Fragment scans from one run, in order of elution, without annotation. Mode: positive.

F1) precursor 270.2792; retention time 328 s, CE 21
'55.036': 3
'57.006': 3
'126.169': 2
'174.040': 3
'175.962': 3
'185.843': 3
'190.225': 2
'270.279': 100

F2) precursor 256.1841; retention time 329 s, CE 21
'194.009': 10
'256.184': 100

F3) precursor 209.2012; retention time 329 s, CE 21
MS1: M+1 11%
'149.023': 5
'167.034': 1
'209.201': 100

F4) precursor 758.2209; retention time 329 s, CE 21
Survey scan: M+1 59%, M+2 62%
'149.045': 12
'184.073': 14
'281.052': 18
'299.062': 30
'355.070': 17
'359.028': 15
'415.036': 16
'429.089': 12
'503.106': 14
'758.222': 100

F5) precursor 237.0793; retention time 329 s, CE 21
'107.086': 3
'131.085': 52
'222.140': 5
'237.079': 100

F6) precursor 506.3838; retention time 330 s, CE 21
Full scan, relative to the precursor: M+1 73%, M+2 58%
'76.110': 100
'102.128': 93
'118.122': 92
'432.766': 91
'438.931': 94

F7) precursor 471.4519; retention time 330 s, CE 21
'56.958': 18
'79.986': 18
'80.948': 23
'88.112': 100
'126.118': 18
'202.097': 24
'204.885': 18
'211.912': 18
'216.748': 19
'384.348': 24

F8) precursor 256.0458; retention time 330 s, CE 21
'88.076': 23
'194.009': 61
'256.046': 100

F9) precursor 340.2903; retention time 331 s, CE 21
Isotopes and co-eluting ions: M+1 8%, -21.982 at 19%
'339.287': 2
'340.291': 100

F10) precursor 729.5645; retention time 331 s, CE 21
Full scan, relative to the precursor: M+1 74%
'227.920': 3
'301.142': 3
'307.808': 3
'339.287': 9
'373.029': 3
'413.266': 100
'503.466': 3
'534.290': 3
'571.672': 3
'637.546': 4

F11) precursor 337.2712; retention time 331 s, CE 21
'78.953': 3
'83.085': 3
'156.139': 3
'157.972': 3
'205.855': 3
'238.249': 3
'256.264': 6
'303.305': 4
'321.314': 4
'337.272': 100

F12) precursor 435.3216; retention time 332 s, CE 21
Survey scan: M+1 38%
'57.897': 6
'125.001': 5
'125.828': 5
'197.102': 5
'221.969': 5
'237.079': 51
'238.080': 52
'239.077': 15
'386.117': 15
'435.325': 100

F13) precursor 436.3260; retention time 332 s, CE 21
'52.045': 17
'237.079': 84
'239.076': 100
'387.114': 28
'388.716': 19
'436.327': 63

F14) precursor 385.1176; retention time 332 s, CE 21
'132.104': 3
'149.045': 6
'163.061': 98
'181.071': 69
'237.080': 5
'281.051': 12
'299.062': 24
'338.341': 16
'339.345': 8
'385.117': 100

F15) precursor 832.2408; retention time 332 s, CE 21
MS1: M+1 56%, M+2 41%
'149.045': 13
'184.074': 12
'203.085': 37
'221.085': 13
'239.095': 13
'281.051': 15
'299.062': 17
'355.070': 53
'415.036': 12
'832.239': 100

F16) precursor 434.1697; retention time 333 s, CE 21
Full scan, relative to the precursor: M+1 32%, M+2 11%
'55.051': 29
'149.023': 32
'237.080': 72
'238.080': 54
'239.077': 100
'248.042': 35
'387.114': 48
'391.285': 46
'415.802': 31

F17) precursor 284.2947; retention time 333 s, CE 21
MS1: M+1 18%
'88.076': 1
'284.295': 100

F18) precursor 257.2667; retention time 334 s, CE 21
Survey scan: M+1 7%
'195.012': 1
'196.005': 1
'257.267': 100

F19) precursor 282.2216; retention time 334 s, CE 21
'100.075': 2
'199.214': 2
'258.128': 2
'282.222': 100

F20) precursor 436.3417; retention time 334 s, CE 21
'74.097': 92
'149.023': 72
'164.920': 80
'184.074': 67
'237.079': 66
'238.079': 49
'239.077': 100
'301.301': 49
'326.019': 46
'403.046': 48

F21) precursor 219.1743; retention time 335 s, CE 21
'78.937': 2
'219.174': 100

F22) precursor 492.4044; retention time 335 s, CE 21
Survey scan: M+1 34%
'102.128': 100
'111.129': 38
'184.073': 43
'199.033': 30
'266.055': 38

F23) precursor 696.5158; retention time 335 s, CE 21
'158.964': 7
'184.073': 100
'202.090': 6
'278.069': 4
'307.710': 5
'413.265': 20
'467.164': 4
'650.360': 4
'664.454': 7
'696.516': 78

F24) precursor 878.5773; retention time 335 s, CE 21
'415.175': 33
'471.239': 41
'494.034': 9
'527.300': 55
'563.229': 11
'581.238': 14
'637.301': 9
'675.352': 10
'731.415': 12
'878.577': 100

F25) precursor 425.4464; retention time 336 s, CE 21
'90.977': 15
'104.870': 16
'158.964': 100
'261.864': 16
'288.921': 26
'391.822': 18

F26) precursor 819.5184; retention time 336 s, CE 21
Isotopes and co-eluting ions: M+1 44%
'160.165': 34
'309.766': 43
'345.017': 38
'429.240': 100

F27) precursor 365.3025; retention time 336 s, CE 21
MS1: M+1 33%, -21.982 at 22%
'365.303': 100

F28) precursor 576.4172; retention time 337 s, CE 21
'74.064': 29
'88.112': 74
'102.128': 100
'126.927': 29
'127.062': 27
'262.218': 27
'314.690': 26
'333.675': 31

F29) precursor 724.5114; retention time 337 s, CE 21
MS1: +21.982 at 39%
'175.807': 16
'184.073': 100
'292.342': 16
'377.817': 18
'614.361': 19
'661.439': 26
'692.489': 91

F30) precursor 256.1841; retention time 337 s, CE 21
'88.076': 2
'194.009': 7
'203.085': 3
'256.184': 100

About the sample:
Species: Homo sapiens; human cytomegalovirus
Acquired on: Thermo Orbitrap Exploris 240
Method: positive mode, reversed phase C18
Strain: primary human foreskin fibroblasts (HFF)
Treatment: HCMV infection with vehicle (water)
Material: cultured primary fibroblast cells
Time: 72 hours post infection
Run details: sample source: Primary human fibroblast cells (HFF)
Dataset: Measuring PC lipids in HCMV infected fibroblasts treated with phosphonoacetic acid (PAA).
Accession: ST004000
